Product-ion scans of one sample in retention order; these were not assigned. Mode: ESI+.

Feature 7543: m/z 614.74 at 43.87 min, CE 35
mass/charge = 284.42 391.34 519.98 547.32 561.06 589.54 595.61 597.20
abundance = 153 292 235 246 129 140 999 609

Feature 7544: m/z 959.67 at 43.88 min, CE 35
mass/charge = 267.10
abundance = 999

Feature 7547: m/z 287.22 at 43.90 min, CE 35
mass/charge = 175.06 182.92 199.01 201.45 202.82 217.33 223.11 225.03 241.33 244.27 245.23 264.28 269.51
abundance = 731 234 360 779 999 326 466 337 637 454 485 350 660

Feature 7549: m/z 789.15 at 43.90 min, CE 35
mass/charge = 573.28 726.94
abundance = 713 999

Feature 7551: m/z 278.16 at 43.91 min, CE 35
mass/charge = 115.08 203.39 204.13 229.01 242.06 242.75 246.24 254.76 260.29
abundance = 251 222 166 308 831 656 498 999 896

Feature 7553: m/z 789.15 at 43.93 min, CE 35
mass/charge = 558.31 679.27 770.72
abundance = 999 559 522

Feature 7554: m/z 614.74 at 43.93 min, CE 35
mass/charge = 519.28 597.44 614.63
abundance = 999 671 428

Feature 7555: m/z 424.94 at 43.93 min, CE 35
mass/charge = 155.15 239.18 306.34 370.77 379.15 393.42 406.91 408.17 416.04
abundance = 98 175 98 382 497 200 999 127 440

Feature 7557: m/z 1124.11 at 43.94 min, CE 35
mass/charge = 606.67
abundance = 999

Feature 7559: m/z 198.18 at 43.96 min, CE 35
mass/charge = 69.02 70.91 81.00 82.94 86.17 93.01 94.98 96.92 100.00 106.78 121.03 124.03 138.00 157.14 162.07 180.11 181.13 198.15
abundance = 999 281 726 398 404 221 336 662 395 629 136 269 189 681 395 388 559 454

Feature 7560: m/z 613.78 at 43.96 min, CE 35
mass/charge = 309.34 576.15 596.33
abundance = 999 914 771

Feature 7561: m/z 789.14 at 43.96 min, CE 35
mass/charge = 524.92 625.18 742.79 772.51 783.73
abundance = 509 140 391 999 295

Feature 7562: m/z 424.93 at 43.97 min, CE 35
mass/charge = 382.05 383.20 393.15 407.10
abundance = 473 660 213 999

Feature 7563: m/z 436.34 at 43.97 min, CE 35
mass/charge = 143.12 148.98 213.04 281.16 302.00 361.15 372.78 373.99 382.74 391.06 400.14 408.09 417.62
abundance = 116 38 35 86 83 33 157 60 304 999 92 92 40

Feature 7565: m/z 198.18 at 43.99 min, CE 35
mass/charge = 69.05 71.95 81.12 82.97 83.92 85.05 91.27 93.03 95.03 96.66 100.09 106.87 111.19 113.97 118.13 121.08 124.01 125.06 126.32 127.96 135.00 138.02 139.33 142.25 155.96 157.16 163.06 180.23
abundance = 662 265 265 999 465 190 248 596 503 896 396 544 652 579 313 243 604 137 255 642 458 125 220 684 240 376 589 481

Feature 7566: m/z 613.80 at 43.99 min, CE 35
mass/charge = 202.89 236.94 272.18 341.46 559.09 599.09
abundance = 211 316 370 999 136 296

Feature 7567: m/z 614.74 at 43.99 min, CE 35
mass/charge = 341.37 438.90 527.24 571.27 597.20 614.94
abundance = 116 129 999 438 545 87

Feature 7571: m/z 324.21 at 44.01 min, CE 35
mass/charge = 268.24
abundance = 999

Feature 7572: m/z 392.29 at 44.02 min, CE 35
mass/charge = 148.96 150.20 167.02 185.24 196.12 219.07 225.18 261.07 262.03 279.23 280.01 314.36 325.29 343.75 370.99 374.88
abundance = 999 299 116 241 78 175 108 320 155 751 391 95 292 367 649 292

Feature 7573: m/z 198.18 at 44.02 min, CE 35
mass/charge = 66.88 69.05 71.00 82.06 82.92 93.13 95.01 96.84 100.01 107.18 109.07 110.07 110.98 113.95 121.09 125.19 128.15 138.13 138.94 156.19 156.85 163.07 176.96 179.77 181.18
abundance = 66 303 118 73 999 68 179 346 205 169 163 67 213 640 425 59 152 260 209 188 364 102 202 36 71

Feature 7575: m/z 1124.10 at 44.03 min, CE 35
mass/charge = 868.38
abundance = 999

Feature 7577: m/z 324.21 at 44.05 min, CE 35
mass/charge = 268.23
abundance = 999

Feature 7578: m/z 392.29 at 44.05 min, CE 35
mass/charge = 148.90 149.81 167.23 235.28 257.16 259.84 260.47 268.88 279.02 280.03 311.34 343.02 347.53 356.18 374.05 374.92
abundance = 682 422 35 163 32 32 49 291 56 999 78 230 197 60 157 321

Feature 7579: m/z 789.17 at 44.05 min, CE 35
mass/charge = 740.98 775.79
abundance = 537 999

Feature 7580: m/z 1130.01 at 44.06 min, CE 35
mass/charge = 422.24 524.14
abundance = 999 371

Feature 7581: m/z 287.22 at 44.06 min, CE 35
mass/charge = 125.04 131.09 169.03 188.67 227.12 229.20 244.08 245.96 251.01 269.11
abundance = 64 38 42 58 117 256 90 310 65 999

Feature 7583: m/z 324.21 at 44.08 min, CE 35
mass/charge = 268.21
abundance = 999

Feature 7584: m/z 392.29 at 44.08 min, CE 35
mass/charge = 155.33
abundance = 999

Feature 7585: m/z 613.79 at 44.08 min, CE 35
mass/charge = 264.99 469.13 471.52 595.23
abundance = 759 596 729 999

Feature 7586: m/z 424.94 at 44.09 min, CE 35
mass/charge = 347.31 355.69 371.02 397.46 407.04
abundance = 229 189 367 251 999

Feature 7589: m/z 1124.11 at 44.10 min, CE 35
mass/charge = 1056.49
abundance = 999

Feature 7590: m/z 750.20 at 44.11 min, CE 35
mass/charge = 686.38 688.70 703.55
abundance = 999 388 844

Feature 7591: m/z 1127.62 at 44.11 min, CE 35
mass/charge = 562.09 835.78
abundance = 999 620

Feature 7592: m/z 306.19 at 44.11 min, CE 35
mass/charge = 243.23 275.41
abundance = 999 216

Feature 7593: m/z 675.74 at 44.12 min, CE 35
mass/charge = 577.30
abundance = 999

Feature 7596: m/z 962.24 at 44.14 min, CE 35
mass/charge = 461.36
abundance = 999

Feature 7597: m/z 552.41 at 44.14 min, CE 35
mass/charge = 397.77 517.23 534.07 536.55 543.33 552.64
abundance = 630 730 432 339 999 831

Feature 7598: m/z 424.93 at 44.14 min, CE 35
mass/charge = 175.10 375.58 383.95 388.88 407.17
abundance = 257 609 418 563 999

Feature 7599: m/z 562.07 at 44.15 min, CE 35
mass/charge = 152.74 350.82
abundance = 355 999

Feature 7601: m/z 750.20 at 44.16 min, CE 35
mass/charge = 225.99
abundance = 999

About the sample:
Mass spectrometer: LTQ-FT (Thermo Fisher Scientific)
This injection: a blank or control run
Title: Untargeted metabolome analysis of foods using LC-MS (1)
